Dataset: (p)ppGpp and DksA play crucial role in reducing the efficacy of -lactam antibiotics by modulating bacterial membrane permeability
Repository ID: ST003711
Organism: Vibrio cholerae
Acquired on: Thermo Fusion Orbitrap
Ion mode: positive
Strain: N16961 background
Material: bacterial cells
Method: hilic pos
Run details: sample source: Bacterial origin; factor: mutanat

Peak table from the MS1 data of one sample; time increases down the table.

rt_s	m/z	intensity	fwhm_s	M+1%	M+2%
378	543.0484	1.0e4	7	-	-
378	208.1332	8.3e3	12	-	-
378	305.0010	7.8e3	9	-	-
378	361.0657	7.2e3	18	-	-
378	521.9591	6.7e3	16	-	-
378	144.1496	5.1e3	16	-	-
380	402.0213	5.2e4	12	-	-
380	133.0608	4.3e4	9	-	-
380	112.0506	4.1e4	12	-	-
380	472.8816	3.8e4	11	-	-
380	258.1102	3.3e4	7	-	-
380	175.1077	2.8e4	9	-	-
380	456.9076	2.6e4	12	-	-
380	556.3217	1.6e4	9	58	-
380	223.0826	1.5e4	9	-	-
380	386.0472	1.3e4	9	-	-
380	537.9541	1.2e4	9	-	-
380	152.0567	1.2e4	12	-	-
380	439.9772	1.2e4	12	-	-
380	556.1381	1.1e4	9	-	-
380	592.8409	1.1e4	11	-	-
380	268.0850	9.0e3	9	-	-
380	418.9519	8.4e3	12	-	-
380	474.8794	8.3e3	9	-	-
380	346.0412	8.3e3	7	-	-
380	116.0529	6.8e3	51	-	-
380	145.0496	6.2e3	12	-	-
380	427.3784	6.1e3	67	-	-
380	227.0792	6.1e3	9	-	-
380	232.9015	5.9e3	27	-	-
380	440.9338	5.8e3	7	-	-
380	187.1264	5.6e3	25	-	-
382	168.0768	4.8e4	11	-	-
382	651.1153	3.3e4	9	-	-
382	130.0976	2.9e4	71	-	-
382	158.0924	2.5e4	5	-	-
382	517.0122	2.2e4	7	-	-
382	434.9257	1.9e4	12	-	-
382	570.8587	1.9e4	7	-	-
382	243.0265	1.7e4	12	-	-
382	374.2651	1.3e4	7	-	-
382	668.8354	1.1e4	9	-	-
382	706.7915	1.1e4	9	-	-
382	554.8848	1.1e4	9	-	-
382	608.8149	9.8e3	9	-	-
382	690.8174	8.6e3	11	-	-
382	131.0815	8.2e3	51	-	-
382	86.0966	5.6e3	11	-	-
382	225.1445	5.5e3	11	-	-
382	380.0604	5.1e3	14	-	-
382	395.0712	5.0e3	14	-	-
382	744.7472	4.9e3	9	-	-
382	172.1526	4.7e3	46	-	-
382	306.2640	4.6e3	25	-	-
382	282.2793	4.5e3	44	-	-
382	416.2147	4.3e3	12	-	-
384	291.9749	3.3e4	7	-	-
384	198.0526	3.1e4	7	-	-
384	176.8941	3.0e4	23	-	-
384	238.0451	1.5e4	7	-	-
384	276.0010	1.4e4	7	-	-
384	110.0714	9.4e3	19	-	-
384	123.0792	7.1e3	34	-	-
384	340.2596	5.1e3	21	-	-
384	226.1802	5.0e3	46	-	-
385	500.1755	4.8e4	9	-	-
385	528.7646	2.7e4	12	-	-
385	312.8269	2.6e4	18	-	-
385	408.8057	2.3e4	12	-	-
385	506.7828	1.6e4	11	-	-
385	272.8728	1.4e4	12	-	-
385	490.8086	9.6e3	12	-	-
385	546.7364	9.2e3	7	-	-
385	142.9481	9.1e3	37	-	-
385	642.7155	6.5e3	11	-	-
385	370.8410	5.5e3	14	-	-
385	263.2493	5.4e3	28	-	-
387	158.9220	5.3e4	27	-	-
387	430.7877	3.8e4	18	-	-
387	544.7386	3.4e4	12	-	-
387	111.0554	3.3e4	41	-	-
387	428.0368	3.2e4	35	-	-
387	566.7207	1.9e4	12	-	-
387	582.6948	1.8e4	12	-	-
387	429.1384	1.7e4	7	-	-
387	329.0859	1.7e4	7	-	-
387	395.2420	1.4e4	7	-	-
387	414.8138	1.4e4	16	-	-
387	664.6978	1.3e4	11	-	-
387	266.1057	1.2e4	5	-	-
387	484.2015	1.2e4	7	-	-
387	636.1084	1.1e4	7	-	-
387	448.7596	1.1e4	18	-	-
387	392.8319	1.1e4	14	-	-
387	680.6715	1.1e4	14	-	-
387	256.8989	9.9e3	16	-	-
387	530.7628	9.5e3	7	-	-
387	702.6535	8.0e3	11	-	-
387	417.1982	8.0e3	7	-	-
387	108.0557	7.9e3	23	-	-
387	550.7467	7.8e3	14	-	-
387	343.1268	7.6e3	7	-	-
387	512.7908	7.5e3	14	-	-
387	290.2690	7.2e3	76	-	-
387	718.6272	7.1e3	11	-	-
387	537.1659	6.5e3	34	-	-
387	237.9788	6.2e3	21	-	-
387	247.0479	6.1e3	25	-	-
387	568.7187	5.8e3	12	-	-
387	218.9842	5.7e3	16	-	-
387	584.6930	5.3e3	11	-	-
387	508.7809	5.0e3	7	-	-
387	160.9202	4.9e3	12	-	-
387	640.6529	4.9e3	9	-	-
387	504.7203	4.7e3	19	-	-
387	122.0894	4.5e3	27	-	-
387	79.9898	4.4e3	32	-	-
389	230.1864	5.3e4	9	-	-
389	446.7615	4.2e4	18	-	-
389	688.1741	1.8e4	7	-	-
389	468.7434	1.8e4	14	-	-
389	427.0954	1.8e4	7	-	-
389	278.8809	1.7e4	18	-	-
389	484.7175	1.2e4	18	-	-
389	432.7859	9.1e3	12	-	-
389	465.9928	9.0e3	28	-	-
389	542.6762	7.8e3	21	-	-
389	99.1169	6.9e3	60	-	-
389	452.7697	6.8e3	21	-	-
389	352.8136	6.3e3	21	-	-
389	604.6763	6.2e3	12	-	-
391	214.8499	2.6e4	43	-	-
391	348.7846	2.2e4	21	-	-
391	424.7149	1.2e4	23	-	-
391	386.7590	1.1e4	21	-	-
391	296.8530	9.5e3	16	-	-
391	320.1453	9.2e3	7	-	-
391	482.6734	9.0e3	27	-	-
391	496.6500	6.3e3	34	-	-
391	800.6298	5.3e3	11	-	-
391	522.6918	4.8e3	12	-	-
391	526.7023	4.2e3	12	-	-
393	196.8779	5.0e4	16	-	-
393	216.1313	2.0e4	7	-	-
393	384.7614	1.9e4	25	-	-
393	368.7875	1.8e4	28	-	-
393	422.7173	1.6e4	25	-	-
393	264.0901	1.5e4	11	-	-
393	416.9152	8.9e3	18	-	-
393	198.8760	7.3e3	37	-	-
393	558.6502	6.1e3	16	-	-
394	282.1579	3.1e4	7	16	-
394	406.7434	1.8e4	34	-	-
394	370.7850	1.1e4	21	-	-
394	408.7409	1.0e4	25	-	-
394	238.1527	9.3e3	7	-	-
394	498.6472	8.0e3	25	-	-
394	316.8369	7.2e3	37	-	-
394	199.1442	6.5e3	7	-	-
394	334.8088	5.4e3	32	-	-
394	246.0795	5.1e3	12	-	-
396	254.1612	4.3e4	14	13	-
396	332.8108	1.8e4	41	-	-
396	360.7170	1.3e4	35	-	-
396	116.0819	7.7e3	14	-	-
396	256.2635	6.1e3	82	-	-
396	520.6943	5.8e3	18	-	-
396	275.8476	4.9e3	32	-	-
396	560.6479	4.8e3	14	-	-
398	196.8779	5.7e4	27	-	-
398	129.1023	2.2e4	11	-	-
398	286.7844	2.1e4	37	-	-
398	127.1231	1.9e4	16	-	-
398	224.1160	1.8e4	9	-	-
398	371.3157	1.6e4	298	39	-
398	164.1282	1.4e4	7	-	-
398	306.7871	1.2e4	32	-	-
398	390.7694	9.4e3	19	-	-
398	611.1845	5.2e3	41	-	-
398	392.7669	4.9e3	30	-	-
398	422.6704	4.9e3	27	-	-
398	466.6994	4.8e3	28	-	-
400	187.1572	1.5e4	11	-	-
400	362.7144	1.2e4	34	-	-
400	330.7665	6.0e3	30	-	-
400	200.1757	5.8e3	11	-	-
400	213.2074	4.9e3	39	-	-
401	202.1550	3.2e4	9	-	-
401	527.1584	1.6e4	7	-	-
401	617.0650	1.3e4	7	-	-
401	131.1011	1.3e4	9	-	-
401	505.1761	1.0e4	7	-	-
401	254.8365	7.7e3	30	-	-
401	434.6498	6.0e3	34	-	-
401	269.2112	4.8e3	46	-	-
401	274.2459	4.4e3	12	-	-
401	536.6032	4.2e3	30	-	-
403	131.1364	2.2e4	7	-	-
403	325.1131	1.7e4	9	-	-
403	168.1496	1.4e4	14	-	-
